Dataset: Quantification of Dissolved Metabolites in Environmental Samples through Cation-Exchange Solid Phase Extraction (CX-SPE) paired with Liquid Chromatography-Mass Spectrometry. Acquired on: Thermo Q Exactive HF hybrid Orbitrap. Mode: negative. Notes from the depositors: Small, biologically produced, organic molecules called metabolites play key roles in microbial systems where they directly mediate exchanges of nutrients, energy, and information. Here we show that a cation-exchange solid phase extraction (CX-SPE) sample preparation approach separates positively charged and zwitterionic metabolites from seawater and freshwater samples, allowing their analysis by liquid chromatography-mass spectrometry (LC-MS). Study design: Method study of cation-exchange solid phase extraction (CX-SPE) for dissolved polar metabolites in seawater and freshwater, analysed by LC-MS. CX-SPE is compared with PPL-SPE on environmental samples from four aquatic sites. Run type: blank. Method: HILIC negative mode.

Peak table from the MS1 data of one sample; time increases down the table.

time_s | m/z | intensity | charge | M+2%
428 | 420.171 | 7.5e4 | - | -
428 | 233.155 | 4.7e4 | - | -
429 | 189.002 | 2.3e5 | 2 | -
429 | 203.989 | 2.0e5 | 2 | -
429 | 110.071 | 8.5e4 | - | -
429 | 239.106 | 4.2e4 | - | -
430 | 61.997 | 2.4e5 | - | -
430 | 130.040 | 2.2e5 | - | -
430 | 160.000 | 4.8e4 | - | -
430 | 126.904 | 4.4e4 | - | -
430 | 131.009 | 4.2e4 | - | -
431 | 161.045 | 2.0e5 | - | -
431 | 213.502 | 5.5e4 | - | -
431 | 197.009 | 5.4e4 | - | -
434 | 183.992 | 1.3e5 | - | -
435 | 183.496 | 2.4e5 | 2 | -
435 | 266.068 | 1.2e5 | - | -
435 | 233.013 | 4.3e4 | - | -
436 | 107.060 | 6.8e4 | - | -
436 | 265.149 | 6.2e4 | - | -
436 | 184.001 | 6.1e4 | - | -
436 | 194.046 | 4.2e4 | - | -
437 | 169.098 | 3.4e5 | - | -
437 | 238.036 | 9.6e4 | - | -
437 | 215.129 | 8.4e4 | - | -
437 | 185.105 | 5.4e4 | - | -
438 | 79.956 | 2.9e5 | - | -
438 | 136.051 | 2.3e5 | - | -
438 | 122.035 | 1.9e5 | - | -
438 | 90.009 | 1.1e5 | - | -
438 | 123.067 | 7.6e4 | - | -
438 | 164.002 | 5.5e4 | - | -
438 | 140.046 | 4.4e4 | - | -
439 | 211.007 | 2.2e5 | - | -
439 | 167.053 | 1.6e5 | - | -
439 | 371.220 | 6.7e4 | - | -
439 | 94.996 | 5.6e4 | - | -
439 | 212.132 | 4.9e4 | - | -
440 | 114.935 | 3.1e5 | - | -
440 | 140.986 | 2.8e5 | - | -
440 | 136.991 | 1.3e5 | - | -
440 | 227.093 | 1.2e5 | - | -
440 | 124.971 | 6.0e4 | - | -
443 | 224.987 | 5.3e4 | - | -
443 | 211.509 | 4.8e4 | - | -
444 | 164.035 | 1.2e5 | - | -
444 | 198.997 | 6.9e4 | - | -
446 | 243.100 | 4.2e4 | - | -
447 | 203.009 | 9.2e4 | - | -
447 | 254.014 | 4.8e4 | - | -
448 | 166.018 | 1.3e5 | - | -
449 | 94.963 | 5.1e4 | - | -
449 | 207.050 | 5.0e4 | - | -
450 | 130.040 | 3.2e5 | - | -
450 | 198.078 | 1.1e5 | - | -
450 | 108.019 | 1.0e5 | - | -
450 | 135.067 | 9.2e4 | - | -
450 | 190.073 | 8.2e4 | - | -
450 | 210.078 | 8.2e4 | - | -
450 | 160.051 | 6.9e4 | - | -
450 | 216.089 | 6.5e4 | - | -
450 | 69.008 | 6.3e4 | - | -
450 | 158.047 | 5.1e4 | - | -
450 | 84.019 | 5.0e4 | - | -
450 | 209.999 | 4.9e4 | - | -
450 | 92.033 | 4.3e4 | - | -
451 | 131.036 | 2.5e5 | - | -
451 | 225.090 | 5.3e4 | - | -
451 | 239.106 | 4.3e4 | - | -
451 | 79.956 | 2.8e5 | - | -
451 | 114.935 | 2.6e5 | - | -
451 | 160.018 | 8.8e4 | - | -
451 | 171.947 | 4.6e4 | - | -
452 | 133.051 | 2.3e5 | - | -
452 | 122.035 | 2.1e5 | - | -
452 | 195.992 | 1.1e5 | - | -
452 | 123.067 | 7.0e4 | - | -
452 | 151.062 | 4.5e4 | - | -
452 | 199.074 | 4.4e4 | - | -
452 | 140.046 | 4.4e4 | - | -
453 | 65.997 | 1.4e5 | - | -
453 | 138.067 | 1.1e5 | - | -
453 | 70.029 | 6.4e4 | - | -
453 | 204.487 | 5.5e4 | - | -
453 | 222.995 | 5.0e4 | - | -
453 | 227.653 | 4.2e4 | - | -
454 | 103.039 | 1.2e5 | - | -
454 | 98.035 | 4.7e4 | - | -
454 | 138.030 | 4.6e4 | - | -
456 | 149.060 | 2.8e5 | 1 | -
456 | 255.026 | 1.7e5 | 1 | -
456 | 66.009 | 1.6e5 | - | -
456 | 203.999 | 7.9e4 | - | -
456 | 104.024 | 6.6e4 | - | -
456 | 79.029 | 5.7e4 | - | -
456 | 189.491 | 5.5e4 | - | -
457 | 124.991 | 2.7e5 | - | -
457 | 203.991 | 8.3e4 | - | -
457 | 178.997 | 5.3e4 | - | -
458 | 128.034 | 3.4e5 | 1 | -
